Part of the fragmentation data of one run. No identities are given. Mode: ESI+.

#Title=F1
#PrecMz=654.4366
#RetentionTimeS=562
#Mass	Relative intensity
87.0479	5
99.0847	5
117.0947	15
133.0911	6
157.1264	7
175.1365	9
331.2106	5
389.2504	12
447.2931	12
505.3352	11
563.3754	10
621.4139	9
651.4137	6
654.4352	100

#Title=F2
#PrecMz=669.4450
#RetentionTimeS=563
#Mass	Relative intensity
87.0485	7
117.0946	20
175.1361	14
177.1169	7
233.1783	8
371.2433	7
389.2522	14
393.2119	7
447.2955	16
498.3142	9
505.3376	15
563.3748	11
621.4191	10
669.4443	100

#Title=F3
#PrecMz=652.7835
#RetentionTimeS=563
#Mass	Relative intensity
99.0853	38
117.0949	100
133.0900	38
175.1359	57
177.1157	38
389.2544	60
447.2910	91
505.3331	71
563.3756	56
621.4163	52
639.3940	45
649.4238	91
649.7633	51
650.0963	44

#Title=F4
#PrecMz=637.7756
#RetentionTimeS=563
#Mass	Relative intensity
117.0956	61
157.1254	31
175.1378	49
389.2516	52
447.2950	42
505.3358	29
563.3759	41
621.4241	36
634.4093	29
634.7498	67
635.0901	63
635.4197	100
635.6653	73
635.9113	66

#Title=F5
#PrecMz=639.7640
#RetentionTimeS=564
#Mass	Relative intensity
87.0486	8
117.0946	11
133.0902	6
175.1367	9
363.2009	6
389.2561	12
447.2972	10
505.3350	9
563.3739	9
621.4166	7
637.4125	6
637.6848	7
637.9350	5
639.7617	100

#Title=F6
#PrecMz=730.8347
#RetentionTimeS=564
#Mass	Relative intensity
87.0487	22
99.0849	35
115.0781	26
117.0949	50
133.0894	33
157.1267	28
175.1367	52
233.1788	32
727.1391	62
727.4780	100
727.8115	71
728.1430	35
728.4974	72
728.9999	42

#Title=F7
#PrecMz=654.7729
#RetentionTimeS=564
#Mass	Relative intensity
99.0845	7
115.0797	7
117.0959	19
157.1265	7
175.1368	12
233.1801	9
349.1864	7
389.2509	21
447.2913	21
476.2995	7
505.3334	18
563.3764	16
621.4139	10
654.7703	100

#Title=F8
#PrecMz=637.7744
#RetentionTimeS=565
#Mass	Relative intensity
117.0944	100
175.1369	81
389.2523	72
447.2939	94
505.3344	51
563.3781	62
595.3670	48
621.4219	45
634.4169	64
634.7529	89
635.0876	56
635.4210	61
635.6655	63
635.9190	45

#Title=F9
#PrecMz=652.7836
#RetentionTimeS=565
#Mass	Relative intensity
117.0952	67
175.1373	48
331.2075	30
389.2500	66
447.2929	72
505.3339	70
563.3731	69
581.3515	28
621.4146	45
639.3967	34
649.0935	62
649.4273	100
649.7618	84
650.0916	38

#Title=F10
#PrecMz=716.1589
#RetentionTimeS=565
#Mass	Relative intensity
89.0636	42
99.0847	37
115.0789	39
117.0946	100
133.0898	67
157.1267	56
175.1369	83
177.1169	39
233.1768	37
712.4686	47
712.8005	95
713.1395	92
713.4734	77
713.7927	41

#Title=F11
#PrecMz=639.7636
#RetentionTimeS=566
#Mass	Relative intensity
117.0950	11
175.1364	8
313.2003	6
389.2547	9
396.2447	6
447.2961	13
483.3053	5
505.3382	7
563.3787	8
621.4157	6
637.4283	6
637.6871	6
637.9353	8
639.7610	100

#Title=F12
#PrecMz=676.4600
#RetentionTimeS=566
#Mass	Relative intensity
117.0943	71
175.1364	55
389.2516	46
505.3358	44
563.3785	40
654.1055	48
654.4332	40
673.1042	39
673.4424	100
673.7793	94
673.9556	51
674.1207	36
674.2102	97
674.4550	96

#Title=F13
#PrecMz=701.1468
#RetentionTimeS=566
#Mass	Relative intensity
89.0640	15
99.0854	14
115.0788	10
117.0952	24
133.0892	16
175.1366	18
177.1160	10
447.2888	11
505.3263	10
698.1288	31
698.4556	100
698.7935	26
698.9540	59
699.4569	35

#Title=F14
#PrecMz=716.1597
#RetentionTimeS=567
#Mass	Relative intensity
87.0483	36
99.0856	42
115.0789	32
117.0954	97
133.0890	58
157.1247	38
175.1358	75
233.1779	36
447.2935	34
505.3309	43
712.4658	96
712.8036	100
713.1339	90
713.4617	48

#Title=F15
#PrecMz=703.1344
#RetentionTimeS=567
#Mass	Relative intensity
89.0635	5
99.0842	5
115.0784	5
117.0951	11
133.0899	9
157.1256	4
175.1367	8
233.1776	4
447.2926	6
648.4461	5
699.4518	5
700.1135	5
700.4493	8
703.1341	100

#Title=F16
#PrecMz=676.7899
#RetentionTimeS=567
#Mass	Relative intensity
117.0943	25
175.1373	21
389.2519	16
447.2930	21
505.3344	19
654.4434	14
673.4440	75
673.7805	100
673.9571	30
674.1176	67
674.2090	37
674.4534	64
674.7100	25
674.7828	15

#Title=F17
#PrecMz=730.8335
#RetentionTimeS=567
#Mass	Relative intensity
99.0846	16
117.0952	34
133.0900	19
157.1268	14
175.1374	30
447.2931	16
505.3329	18
563.3759	18
727.1410	95
727.4756	100
727.8101	57
727.9819	15
728.1508	23
728.4903	18

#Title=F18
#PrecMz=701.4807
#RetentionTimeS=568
#Mass	Relative intensity
99.0845	16
117.0950	43
133.0894	16
175.1364	28
233.1762	14
389.2524	14
447.2952	14
563.3782	15
697.7838	13
698.1227	27
698.4535	100
698.7949	21
698.9531	58
699.4566	35

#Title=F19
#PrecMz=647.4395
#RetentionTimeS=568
#Mass	Relative intensity
115.0803	52
117.0939	100
157.1277	47
175.1360	71
389.2495	63
447.2928	83
505.3336	71
563.3809	72
621.4056	47
624.7474	64
625.0877	57
644.0917	51
644.4152	92
644.7612	48

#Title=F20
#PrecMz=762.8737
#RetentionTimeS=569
#Mass	Relative intensity
117.0947	91
157.1255	50
175.1361	100
389.2509	62
409.2695	57
438.2896	69
447.2934	81
467.3098	70
496.3307	63
505.3346	65
525.3536	47
563.3762	67
679.4560	58
737.5005	75

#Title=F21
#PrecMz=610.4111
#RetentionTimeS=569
#Mass	Relative intensity
117.0948	10
175.1379	6
313.2003	6
331.2107	4
389.2519	9
391.2297	4
439.2830	6
447.2950	10
449.2804	3
467.3077	3
468.3006	4
505.3356	6
563.3720	5
610.4092	100

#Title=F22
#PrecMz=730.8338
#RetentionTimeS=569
#Mass	Relative intensity
99.0842	9
117.0947	21
133.0901	11
175.1356	15
233.1789	9
389.2526	9
447.2904	9
505.3360	11
727.1396	64
727.4728	100
727.8105	34
727.9778	29
728.1427	16
728.4794	26

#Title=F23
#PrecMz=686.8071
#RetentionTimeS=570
#Mass	Relative intensity
99.0851	33
115.0791	43
117.0940	67
133.0902	57
157.1258	34
175.1366	56
389.2513	43
447.2926	43
683.4484	100
683.7836	69
684.1179	41
684.4559	41
684.9612	44
685.2078	57

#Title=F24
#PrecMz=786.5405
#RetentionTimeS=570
#Mass	Relative intensity
117.0948	8
157.1077	3
175.1364	6
186.1275	4
233.1783	4
331.2112	3
389.2527	6
447.2945	8
505.3347	8
563.3784	7
621.4194	7
679.4609	5
737.5021	4
786.5413	100

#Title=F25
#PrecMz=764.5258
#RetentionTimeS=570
#Mass	Relative intensity
117.0947	24
175.1360	18
380.2468	13
409.2707	13
438.2906	16
447.2937	12
467.3114	16
496.3308	19
505.3354	13
679.4605	12
737.5037	16
761.4998	14
761.8335	12
764.5289	100

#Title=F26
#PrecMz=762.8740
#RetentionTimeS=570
#Mass	Relative intensity
99.0841	62
117.0946	100
157.1250	59
175.1367	90
233.1776	56
409.2690	58
438.2900	57
447.2932	64
467.3103	60
496.3316	50
505.3351	60
563.3775	50
679.4596	58
737.5005	62

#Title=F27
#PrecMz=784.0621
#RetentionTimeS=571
#Mass	Relative intensity
117.0947	42
175.1364	34
233.1784	20
389.2520	25
447.2932	33
505.3345	30
563.3774	27
621.4178	26
679.4590	22
737.5013	17
780.8495	92
781.1835	100
781.5187	76
781.8522	41

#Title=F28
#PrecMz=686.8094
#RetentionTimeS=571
#Mass	Relative intensity
115.0802	32
117.0954	64
133.0901	31
175.1377	54
389.2549	43
447.2940	46
505.3359	42
563.3784	37
679.4618	29
683.1164	47
683.4493	100
683.7849	74
684.1213	33
685.2156	51

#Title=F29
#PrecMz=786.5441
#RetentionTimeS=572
#Mass	Relative intensity
99.0849	3
117.0953	7
157.1083	3
175.1378	6
186.1285	5
233.1780	3
389.2542	7
447.2968	8
505.3382	7
563.3806	7
621.4209	6
679.4634	5
737.5061	4
786.5444	100

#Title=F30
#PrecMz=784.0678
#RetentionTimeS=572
#Mass	Relative intensity
117.0955	38
175.1372	33
186.1275	22
389.2545	25
447.2947	37
505.3374	31
563.3778	30
621.4232	26
679.4648	24
737.5080	19
780.8519	76
781.1852	100
781.5209	78
781.8549	43

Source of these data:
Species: Mus musculus
Instrument: impact
Method: LC-MS C18 positive ESI, maXis Impact
Health: Chagas disease (infected)
Extract: 50% methanol
Infection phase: post
Time: day 7 post-infection
Latitude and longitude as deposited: 32.84 N, 117.26 W
Treatment: Trypanosoma cruzi infection (CL+Luc)
Material: feces
